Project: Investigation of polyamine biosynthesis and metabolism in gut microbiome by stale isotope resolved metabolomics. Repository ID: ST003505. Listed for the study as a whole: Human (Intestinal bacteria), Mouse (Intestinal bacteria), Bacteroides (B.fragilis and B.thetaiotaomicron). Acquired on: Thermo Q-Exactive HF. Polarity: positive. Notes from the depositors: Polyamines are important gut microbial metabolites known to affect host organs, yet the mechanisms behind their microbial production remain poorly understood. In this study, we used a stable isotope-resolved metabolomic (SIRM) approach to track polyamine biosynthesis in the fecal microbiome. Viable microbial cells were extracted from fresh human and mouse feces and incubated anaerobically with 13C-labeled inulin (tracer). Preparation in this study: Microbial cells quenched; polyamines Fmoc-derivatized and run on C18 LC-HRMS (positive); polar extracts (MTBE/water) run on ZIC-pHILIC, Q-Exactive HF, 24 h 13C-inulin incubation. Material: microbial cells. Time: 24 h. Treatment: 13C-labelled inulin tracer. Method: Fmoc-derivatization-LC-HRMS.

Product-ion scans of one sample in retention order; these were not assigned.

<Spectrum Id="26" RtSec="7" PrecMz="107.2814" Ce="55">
<mz_array>55.955 56.896 61.951 63.024 73.076 73.101 78.947 85.958 88.084 90.958 91.862 91.956 94.121 102.123 104.083</mz_array>
<intensity_array>71 69 66 76 78 79 73 71 84 67 74 74 100 76 89</intensity_array>
</Spectrum>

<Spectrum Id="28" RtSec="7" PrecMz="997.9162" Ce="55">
<mz_array>82.885 392.358 413.420 669.781</mz_array>
<intensity_array>74 85 86 100</intensity_array>
</Spectrum>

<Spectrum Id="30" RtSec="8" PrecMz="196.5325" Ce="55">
<mz_array>65.229 71.473 116.256 117.726 159.114 189.853</mz_array>
<intensity_array>80 79 88 99 97 100</intensity_array>
</Spectrum>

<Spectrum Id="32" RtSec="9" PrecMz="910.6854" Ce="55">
<mz_array>88.974 356.384 409.181 694.915</mz_array>
<intensity_array>87 98 92 100</intensity_array>
</Spectrum>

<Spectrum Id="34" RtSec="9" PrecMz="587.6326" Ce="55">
<mz_array>59.521 69.143 102.834 183.806 187.045 541.518</mz_array>
<intensity_array>86 98 89 99 99 100</intensity_array>
</Spectrum>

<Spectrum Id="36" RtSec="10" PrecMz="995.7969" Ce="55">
<mz_array>70.002 128.086 159.895 175.116 229.766 246.002 479.781 485.919</mz_array>
<intensity_array>81 86 82 100 76 81 98 96</intensity_array>
</Spectrum>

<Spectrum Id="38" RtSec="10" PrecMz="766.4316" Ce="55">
<mz_array>110.894 116.917 117.066 299.221 393.689 430.910</mz_array>
<intensity_array>85 88 89 95 93 100</intensity_array>
</Spectrum>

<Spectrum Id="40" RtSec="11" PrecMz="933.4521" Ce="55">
<mz_array>71.091 177.146 223.179 225.021 267.259 341.710 842.796 905.984</mz_array>
<intensity_array>78 85 79 83 85 90 92 100</intensity_array>
</Spectrum>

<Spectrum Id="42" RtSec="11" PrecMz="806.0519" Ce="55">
<mz_array>58.057 78.021 205.880 372.452 430.401 448.652 451.468 524.730 531.072</mz_array>
<intensity_array>68 71 94 93 95 92 98 95 100</intensity_array>
</Spectrum>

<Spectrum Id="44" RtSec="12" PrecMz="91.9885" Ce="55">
<mz_array>61.379 72.341</mz_array>
<intensity_array>99 100</intensity_array>
</Spectrum>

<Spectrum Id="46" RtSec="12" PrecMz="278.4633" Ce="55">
<mz_array>50.654 55.591 62.310 80.386 90.599 159.991 171.776 194.363 216.976</mz_array>
<intensity_array>62 70 71 66 100 75 69 80 73</intensity_array>
</Spectrum>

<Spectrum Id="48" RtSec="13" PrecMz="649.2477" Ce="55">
<mz_array>82.023 107.869 125.045 156.940</mz_array>
<intensity_array>99 87 91 100</intensity_array>
</Spectrum>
